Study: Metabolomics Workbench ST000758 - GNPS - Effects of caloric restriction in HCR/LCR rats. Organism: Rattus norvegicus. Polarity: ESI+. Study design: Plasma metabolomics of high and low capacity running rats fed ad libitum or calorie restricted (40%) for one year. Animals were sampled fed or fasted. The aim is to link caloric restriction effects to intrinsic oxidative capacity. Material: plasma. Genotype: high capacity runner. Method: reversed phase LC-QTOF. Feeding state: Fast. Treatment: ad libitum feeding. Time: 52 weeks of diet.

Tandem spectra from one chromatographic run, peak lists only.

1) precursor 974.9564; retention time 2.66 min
637.3052=100
974.9629=65
638.3083=58
659.2878=51
639.3126=44
640.3153=22
654.3325=19
655.3309=14
581.2445=13
656.3375=12

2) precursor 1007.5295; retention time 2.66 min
637.3038=100
724.4087=59
654.3328=18
581.2452=15
638.3049=12
1007.5266=10
947.5220=8
354.3403=4
990.6551=4
725.4108=4

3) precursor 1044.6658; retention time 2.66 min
408.3685=100
391.3418=53
637.3042=39
974.9296=31
195.1233=25
654.3313=18
1044.6580=18
984.5265=15
975.4423=10
975.9401=6

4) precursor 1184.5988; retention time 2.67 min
531.2744=100
1184.5979=44
548.3011=12
637.3081=6
397.2010=5
119.0858=3
411.1831=2
654.3357=2

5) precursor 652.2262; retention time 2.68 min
635.2890=100
184.0737=28
637.3167=8
579.2350=6
581.2413=3
523.1722=3

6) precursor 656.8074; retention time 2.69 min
639.3115=100
583.2496=47
582.2463=13
527.1877=11
640.3151=10
637.3033=9
526.1839=5
584.2518=3
638.3061=3
581.2432=3

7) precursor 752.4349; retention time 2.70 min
752.4402=100
637.3091=54
116.1431=44
581.2394=17
722.3244=13
654.3303=10
184.0744=10
649.4509=10
717.5038=6
665.4185=4

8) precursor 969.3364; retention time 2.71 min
659.2870=100
637.3013=41
638.3124=37
648.4214=32
643.3091=23
639.3120=22
651.2997=21
655.3374=10
640.3063=10
333.2312=8

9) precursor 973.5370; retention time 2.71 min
637.3031=100
638.3077=87
639.3114=33
654.3309=31
655.3349=27
581.2415=19
582.2455=14
656.3375=10
583.2465=4
525.1792=3

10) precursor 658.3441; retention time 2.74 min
641.3171=100
585.2532=23
658.3438=21
584.2529=12
640.3139=5
528.1885=4
529.1870=4
639.3119=3
638.3071=3

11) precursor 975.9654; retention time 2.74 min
975.9614=100
637.3044=86
638.3045=80
659.2829=78
660.2902=53
639.3106=25
654.3323=16
655.3365=16
581.2399=14
661.2924=14

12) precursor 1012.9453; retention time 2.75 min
974.4258=100
1012.9543=36
637.3090=23
974.9262=23
376.3188=18
735.2752=8
581.2402=6
893.2714=3
654.3233=3
911.2703=3

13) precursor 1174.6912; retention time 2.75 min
538.3851=100
1174.6841=21
537.2814=3
520.3713=2

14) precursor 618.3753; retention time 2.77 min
618.3790=100
88.1125=49
531.2692=13
88.0788=4
119.0875=2
531.3114=2
133.0673=1

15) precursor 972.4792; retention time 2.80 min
637.3056=100
654.3329=27
972.4827=26
581.2407=13
638.3055=4

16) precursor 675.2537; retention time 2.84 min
675.2614=100
184.0726=32
185.0773=7
615.3188=2
673.2789=2

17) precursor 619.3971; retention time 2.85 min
88.1131=100
532.2827=31
531.2781=23
89.1170=16
119.0847=7
589.3220=6
205.1353=6
263.1244=5
561.3731=5
584.3713=5

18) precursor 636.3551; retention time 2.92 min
636.3528=100
184.0729=17
576.3466=10
520.2986=3
601.4133=2
337.2623=1
162.9486=1
104.1106=1
473.2376=1
88.1104=1

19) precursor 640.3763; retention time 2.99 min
640.3754=100
102.1270=16
285.2391=3
220.1739=3
184.0688=1
638.3167=1
107.9411=1

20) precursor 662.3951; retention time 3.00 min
662.3945=100
88.1137=13
184.0722=5
520.2651=4
367.3409=3
531.2819=2
119.0861=1
277.1018=1
223.0555=1

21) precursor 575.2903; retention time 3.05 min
433.1546=100
377.0927=17
575.2902=16
335.1778=14
279.1151=7
321.0331=7
271.2057=4
223.0504=4
215.1424=2
507.2243=2

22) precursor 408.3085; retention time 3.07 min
149.0230=100
250.1764=78
408.3085=69
391.2824=50
221.1740=48
266.1750=26
362.2998=24
167.0331=19
406.2915=18
248.1618=13

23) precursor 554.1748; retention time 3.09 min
371.1023=100
355.0709=70
223.0641=27
281.0501=20
554.1711=19
266.9992=16
420.1877=7
297.0793=7
519.1342=7
184.0718=6

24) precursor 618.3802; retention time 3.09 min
618.3807=100
88.1120=39
369.3524=7
531.2749=6
119.0843=3
88.0734=3

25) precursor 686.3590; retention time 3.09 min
669.3311=100
613.2656=28
686.3527=12
557.2114=6
369.1831=6
313.1172=3

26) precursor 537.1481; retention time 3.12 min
417.1678=100
403.2086=67
435.1593=66
372.9516=44
504.0941=43
269.1406=31
502.3462=30
184.0715=27
520.3857=25
323.2269=20

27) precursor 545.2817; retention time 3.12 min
435.1695=100
545.2842=79
229.0047=31
379.1007=14
528.3560=13
183.0387=11
425.2668=11
485.2231=10
397.1913=9
381.2851=8

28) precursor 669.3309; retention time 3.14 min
669.3295=100
609.5054=31
613.2685=30
324.2288=16
323.2245=13
325.2276=11
652.3337=9
341.2350=7
557.2054=7
342.2390=6

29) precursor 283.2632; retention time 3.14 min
114.9617=100
283.2613=82
247.2466=56
265.2507=50
102.9663=37
181.0057=36
227.0893=31
111.0811=25
171.0210=24
96.9492=20

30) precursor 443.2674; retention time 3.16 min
323.2261=100
341.2372=42
443.2671=27
383.2489=25
309.2114=16
327.2203=8
401.2594=6
359.2498=4

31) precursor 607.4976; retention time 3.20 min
323.2266=100
607.4971=80
341.2365=32
478.3334=8
359.2453=5
479.3253=4
435.2632=4
435.2454=3
479.3510=2
434.7517=2

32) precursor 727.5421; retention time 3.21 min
667.5174=100
443.2677=24
309.2107=13
607.4961=12
383.2481=9
323.2256=9
727.5369=8
327.2213=6
685.5259=5
341.2350=4

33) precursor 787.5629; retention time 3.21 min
787.5568=100
443.2674=90
727.5355=48
667.5143=34
309.2101=17
383.2437=9
653.4989=8
327.2209=8
635.4952=7
401.2586=6

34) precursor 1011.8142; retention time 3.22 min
667.5173=100
1011.8100=96
727.5380=15
685.5283=5
309.2099=4
951.7829=4
653.5019=4
635.4887=3
383.2454=2

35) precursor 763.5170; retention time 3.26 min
763.5131=100
727.5389=23
653.5024=16
309.2105=13
635.4956=12
383.2462=8
401.2626=6
419.2259=5
745.5090=3
327.2172=3

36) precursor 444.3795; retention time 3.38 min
444.3808=100
59.0625=49
324.2290=12
342.2434=6
427.3156=6
310.2159=5
323.2227=4
315.1827=3
427.3795=3
384.2572=2

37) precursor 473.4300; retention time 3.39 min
88.1130=100
413.2659=85
473.4285=80
353.2329=13
301.1448=11
59.0621=9
456.3406=8
456.2645=6
438.3665=6
415.2823=5

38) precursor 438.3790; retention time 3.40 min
438.3754=100
239.1495=86
421.3481=47
133.0858=20
257.9678=11
397.2858=10
149.0209=10
89.0598=8
403.2600=7
415.3057=6

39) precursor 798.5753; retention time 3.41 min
391.2844=100
780.5453=22
149.0241=18
184.0730=7
167.0331=6
279.1574=6
762.5314=5
261.1488=5
408.3137=4
763.5154=4

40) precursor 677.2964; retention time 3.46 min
669.3962=100
617.1791=96
286.3106=79
659.2743=74
659.2975=74
184.0731=52
617.2959=48
612.3196=48
578.4264=46
546.2499=45

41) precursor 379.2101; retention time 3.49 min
214.9554=100
379.2137=46
319.0038=40
275.0119=37
361.3237=37
149.0252=26
258.9647=22
232.9648=20
256.9665=19
276.9710=16

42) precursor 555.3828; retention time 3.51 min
369.3510=100
356.0700=16
372.1001=14
223.0655=7
495.2375=6
371.1030=6
161.1312=5
281.0467=4
355.0603=4
383.3436=4

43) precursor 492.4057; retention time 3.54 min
102.1285=100
475.2960=61
363.1698=44
492.4024=41
419.2293=37
307.1107=20
251.0460=17
325.2103=7
415.2088=4
60.0807=3

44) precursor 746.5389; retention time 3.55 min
746.5340=100
728.5268=40
184.0720=15
356.3535=11
177.0904=10
413.2590=4
729.3353=3
655.3063=3
356.2838=2
413.2785=1

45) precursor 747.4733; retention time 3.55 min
618.3201=100
747.4644=93
729.5220=76
506.1900=42
562.2566=40
674.3910=32
184.0727=30
414.2680=16
177.0934=16
730.4544=16

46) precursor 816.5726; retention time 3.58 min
816.5715=100
798.5614=25
184.0729=14
780.5485=4
756.4060=1
716.4921=1
648.4091=1
781.5184=1
799.4847=1
647.4130=1

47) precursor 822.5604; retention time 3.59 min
822.5590=100
804.5547=99
184.0728=20
786.5519=7

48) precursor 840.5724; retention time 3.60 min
840.5707=100
822.5620=67
804.5472=43
184.0727=17
672.4287=5

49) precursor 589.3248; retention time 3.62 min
589.3254=100
59.0617=15
383.3283=13
384.3285=7
572.3961=5
554.4145=3
369.3574=2
370.3590=2
529.2971=1
384.3418=1

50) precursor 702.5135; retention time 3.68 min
702.5200=100
177.0913=17
184.0772=8
369.3522=7
367.3445=3
503.2877=3
649.4326=3
607.4172=3
149.0256=2
221.1152=2

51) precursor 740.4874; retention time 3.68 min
740.4882=100
381.2976=25
382.3008=22
184.0741=14
88.1138=4
723.5034=3
655.3057=3
599.2584=2
605.4801=2
723.3790=2

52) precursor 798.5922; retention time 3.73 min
391.2850=100
780.5593=20
149.0228=18
279.1607=9
184.0741=6
167.0341=6
762.5450=5
261.1467=4
113.1333=3
408.3095=2

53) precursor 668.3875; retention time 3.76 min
651.3561=100
668.3857=19
595.2925=11
353.1880=6

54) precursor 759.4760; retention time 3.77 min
759.4702=100
219.1729=37
524.2732=31
401.1908=8
468.2155=7
217.1573=7
686.3742=6
630.3152=5
306.1069=4
741.5245=4

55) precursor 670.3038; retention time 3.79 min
653.2861=100
597.2213=23
541.1606=10
653.3746=6
653.3965=2

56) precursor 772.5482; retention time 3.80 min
754.5391=100
772.5466=80
184.0734=23
414.2701=3
413.2701=3

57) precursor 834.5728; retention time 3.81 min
817.5478=100
834.5740=48
761.4857=13
632.3340=9
576.2692=8
688.3935=7
660.3998=6
772.5275=4
716.4663=3
336.1924=3

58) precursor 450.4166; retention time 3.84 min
347.3148=100
59.0623=90
433.3877=44
341.0512=20
60.0633=12
165.1266=10
89.0604=10
433.1575=9
432.3912=9
151.0960=9

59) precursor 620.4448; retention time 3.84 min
369.3521=100
230.2504=12
500.3273=9
367.3284=7
603.4076=6
252.0924=5
135.1144=5
603.4548=4
611.8762=4
482.1613=3

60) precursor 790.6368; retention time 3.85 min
400.3575=100
184.0734=71
690.4739=33
772.5488=29
650.4449=9
185.0763=8
754.5413=6
186.0790=5
399.2516=4
773.4952=4

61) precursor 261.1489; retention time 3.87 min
98.9767=100
158.9972=51
99.9799=51
159.9963=23
140.0049=21
177.0088=16
177.0458=16
261.1460=15
141.0436=14
220.0616=13

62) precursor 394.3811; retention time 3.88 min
59.0629=100
394.3778=55
149.0231=33
151.0277=30
195.1226=24
359.3006=23
150.0249=22
152.0333=16
377.3273=12
169.0426=9

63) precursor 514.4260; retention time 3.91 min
514.4196=100
88.1134=64
479.3725=24
391.2791=11
149.0243=6
497.3556=6
88.0785=5

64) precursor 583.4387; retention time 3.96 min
369.3542=100
523.3696=14
119.0815=8
147.1219=6
287.2746=5
243.2091=3
383.3457=3

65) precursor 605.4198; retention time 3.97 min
605.4160=100
370.3577=17
369.3546=12
237.0739=5
215.1285=2
243.2091=1
588.4367=1
587.4545=1
384.3203=1
203.1803=1

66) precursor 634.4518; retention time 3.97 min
634.4467=100
369.3502=24
184.0726=20
599.4381=7
617.4456=5
367.3400=4
383.3283=2
243.2069=2
287.2711=2
273.2540=2

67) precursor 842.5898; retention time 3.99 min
842.5856=100
824.5808=87
806.5694=46
184.0735=18

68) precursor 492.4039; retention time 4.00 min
102.1285=100
492.4055=58
363.1727=32
475.2975=32
419.2382=25
307.1143=11
251.0438=9
325.2219=5
475.1704=3
60.0811=2

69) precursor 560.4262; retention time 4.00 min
369.3522=100
560.4232=28
525.4077=7
367.3430=6
135.1157=5
161.1328=5
385.3450=4
543.3557=4
383.3366=4
287.2775=3

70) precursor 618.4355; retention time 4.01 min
369.3531=100
618.4440=88
601.4406=16
371.3599=11
370.3529=11
228.2728=10
391.2784=10
149.0231=6
189.1622=6
287.2723=4

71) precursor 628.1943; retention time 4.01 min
371.1028=100
355.0711=94
628.1940=75
445.1233=29
223.0658=27
341.0195=18
281.0538=16
429.0887=16
266.9999=14
297.0848=10

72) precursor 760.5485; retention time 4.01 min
742.5396=100
760.5493=82
184.0727=23
743.0451=2

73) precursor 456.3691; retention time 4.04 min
439.3451=100
351.3288=48
333.3115=31
315.3069=27
395.3487=23
361.3157=19
415.2729=18
379.3181=15
439.3827=8
127.0744=7

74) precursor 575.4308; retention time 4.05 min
369.3532=100
557.4437=10
161.1325=7
368.3358=5
207.0907=4
215.1785=3
175.1479=3
135.1157=2
386.3405=2
368.2024=2

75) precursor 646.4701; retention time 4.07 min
369.3523=100
629.4458=11
611.4337=10
629.3647=8
370.3520=6
467.3734=6
453.3567=5
367.3377=4
391.2844=4
629.4014=4

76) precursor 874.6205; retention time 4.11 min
411.2669=100
856.5663=71
184.0727=59
484.3571=44
674.4344=14
467.3261=9
355.2071=8
838.5812=8
842.5832=7
812.5761=7

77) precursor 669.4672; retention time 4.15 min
669.4716=100
219.1737=20
279.0970=14
369.3521=9
652.4573=7
596.3804=4
279.1623=3
652.3901=2
616.4995=2
384.3409=2

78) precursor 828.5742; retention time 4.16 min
828.5673=100
810.5746=29
796.5507=23
184.0733=14
778.5372=7
792.5706=6
645.5097=2
645.4636=1
769.5101=1
438.3655=1

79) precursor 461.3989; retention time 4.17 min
461.3967=100
401.3413=47
183.1016=23
151.0700=16
440.7628=7
184.0755=7
327.2355=6
401.3738=3
97.1056=3

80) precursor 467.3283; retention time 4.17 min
411.2598=100
355.2066=73
231.0781=28
175.0182=27
391.2941=26
345.0181=13
360.0302=10
467.3329=7
432.3409=7
407.3578=7

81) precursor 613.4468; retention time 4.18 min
369.3548=100
595.4514=63
370.3558=33
147.1134=16
273.2563=13
383.3267=11
367.3376=11
187.1491=11
184.0784=10
596.4352=9

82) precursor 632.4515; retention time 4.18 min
369.3528=100
632.4449=80
615.4400=25
371.3572=19
370.3547=16
615.4943=6
147.1245=6
367.3390=5
453.3705=4
614.4530=4

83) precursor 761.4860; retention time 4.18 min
761.4865=100
219.1755=92
744.4587=10
179.1077=4
688.3951=3
632.3300=2

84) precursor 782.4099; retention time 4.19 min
782.4185=100
184.0739=11
764.5131=9
765.5419=7
383.3301=7
765.4216=5
764.5703=5
381.3053=3
369.3608=3
467.1560=2

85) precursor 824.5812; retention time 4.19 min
824.5798=100
806.5641=58
184.0727=15
674.4399=2

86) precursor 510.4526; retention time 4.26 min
510.4508=100
85.0289=3
493.3526=2
184.0743=2
325.2365=1
88.1149=1
119.0294=1
475.3960=1
267.1593=1
451.3725=1

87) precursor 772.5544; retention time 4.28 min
772.5457=100
754.5369=21
184.0739=13
369.3543=2
770.0965=1
367.3345=1
737.4402=1
496.3660=1
755.5492=1

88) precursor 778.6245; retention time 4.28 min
371.3157=100
391.2832=50
388.3422=37
259.1898=12
241.1810=10
149.0235=9
129.0542=9
147.0652=6
760.5613=6
279.1605=6

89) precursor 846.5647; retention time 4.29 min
846.5591=100
828.5527=56
184.0726=13
663.4926=3
787.4931=3
810.5637=1
787.5219=1

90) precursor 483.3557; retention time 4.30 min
483.3549=100
425.2997=26
369.2380=18
283.1801=15
466.4006=14
313.1858=10
59.0621=10
465.3587=9
423.3257=9
133.0865=9

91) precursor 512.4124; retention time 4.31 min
512.4161=100
425.3071=48
88.1146=23
351.2639=18
327.2032=16
369.2416=14
369.2665=11
245.1529=7
313.1784=7
341.2441=7

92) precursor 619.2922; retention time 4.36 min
619.2961=100
370.3574=13
589.2869=13
369.3520=5
117.0077=3
602.4700=3
563.2198=3
563.2488=2
589.2627=2
602.4059=2

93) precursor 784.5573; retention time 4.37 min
784.5576=100
766.5420=75
184.0731=19
369.3521=9
383.3327=7
767.5463=5
367.3374=3
749.5376=2
724.4305=2
749.5707=2

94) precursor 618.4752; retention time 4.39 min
369.3498=100
391.2846=18
228.2649=15
397.3948=14
367.3286=10
385.3450=9
149.0256=7
161.1335=6
383.3431=6
219.2118=5

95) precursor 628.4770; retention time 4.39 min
628.4783=100
369.3499=31
611.4274=30
371.1029=26
569.3673=26
177.0898=25
355.0670=21
355.2046=16
593.4272=13
439.3413=12

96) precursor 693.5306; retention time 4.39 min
693.5257=100
606.4688=21
640.5150=18
184.0704=12
658.4294=9
369.3482=9
340.2976=9
269.7179=8
633.4287=6
173.1576=5

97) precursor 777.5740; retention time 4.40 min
759.5638=100
777.5725=78
184.0738=14
185.0762=5
757.5566=4
758.5542=3
186.0779=3

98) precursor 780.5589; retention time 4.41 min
780.5644=100
597.5061=11
721.4955=10
184.0731=6
762.5411=2
383.3299=1
579.4942=1
778.0457=1
762.5057=1
745.5278=1

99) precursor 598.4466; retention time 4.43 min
369.3533=100
383.3330=44
581.4191=20
161.1332=5
215.1782=4
233.2293=3
123.1178=3
259.2366=2
581.4753=2
383.3568=2

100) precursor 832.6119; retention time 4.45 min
756.5595=100
774.5621=72
184.0723=41
814.5302=24
800.5760=22
814.5952=14
369.3445=13
782.5671=10
815.5247=9
649.5445=9

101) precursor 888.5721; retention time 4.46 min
888.5733=100
856.5620=11
829.4986=7
705.4951=7
835.5634=7
184.0719=6
812.5995=4
870.6033=3
829.5416=2
801.5693=2

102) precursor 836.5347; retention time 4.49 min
836.5326=100
383.3313=28
777.4490=14
818.5734=6
653.4612=3
184.0736=3
653.4865=2
369.3524=2
819.5848=1
801.5786=1

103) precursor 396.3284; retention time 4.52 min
59.0627=100
396.3305=23
149.0243=21
338.3457=11
379.2113=9
162.0922=3
261.1489=3
101.0611=3

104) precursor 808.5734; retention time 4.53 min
808.5769=100
790.5582=39
184.0731=16
360.3234=2
383.3268=2
631.4985=1
791.5386=1
755.5273=1

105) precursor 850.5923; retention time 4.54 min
850.5903=100
832.5826=84
184.0741=14

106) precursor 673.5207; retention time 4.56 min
673.5240=100
184.0725=28
336.3263=6
611.4121=2
370.3607=2
369.3487=2
336.2510=2
638.4702=2
338.3528=2
321.3014=2

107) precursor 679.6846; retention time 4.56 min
679.6906=100
340.3476=59
341.3488=55
339.3499=31
341.0897=24
338.3441=17
662.4183=16
342.3372=12
339.3321=10
59.0643=9

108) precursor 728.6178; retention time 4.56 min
391.2849=100
149.0231=34
279.1599=11
167.0347=11
261.1501=5
113.1330=3

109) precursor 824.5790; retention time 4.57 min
806.5699=100
824.5799=61
184.0734=20

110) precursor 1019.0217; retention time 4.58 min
344.3512=100
681.6854=82
1019.0222=17
343.3482=4

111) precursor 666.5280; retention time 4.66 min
621.3096=100
666.5319=35
613.4843=29
509.1818=16
631.4879=16
531.4039=14
565.2491=8
491.3748=7
337.2733=7
351.2527=5

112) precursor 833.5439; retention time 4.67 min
833.5420=100
592.2657=15
219.1736=10
648.3260=9
704.3942=8
798.5036=7
742.4444=4
486.2224=4
524.2734=3
217.1599=3

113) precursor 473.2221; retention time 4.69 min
417.1600=100
473.2212=43
361.1923=19
361.0973=11
417.2572=10
147.0208=9
305.1294=6
305.0334=5
229.0020=4
147.1169=3

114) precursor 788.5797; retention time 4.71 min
770.5696=100
788.5795=71
184.0733=23
621.3103=3
369.3504=2

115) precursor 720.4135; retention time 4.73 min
720.4116=100
621.3206=8
100.1122=7
184.0724=3
667.5276=3
678.2666=2
618.3529=2
718.1022=1
678.2999=1
604.2036=1

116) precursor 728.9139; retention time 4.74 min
728.9097=100
478.3319=45
341.1764=26
711.5215=12
383.3211=9
341.1982=8
369.3574=8
367.3429=6
418.7632=5
341.3054=4

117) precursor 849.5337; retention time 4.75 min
831.5714=100
219.1736=22
184.0730=19
646.3107=10
534.1859=8
590.2485=7
814.4976=6
466.2327=5
410.1726=4
163.1123=3

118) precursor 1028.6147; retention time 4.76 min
621.3100=100
638.3353=38
1028.6132=13
565.2455=8
509.1844=5
391.2860=2
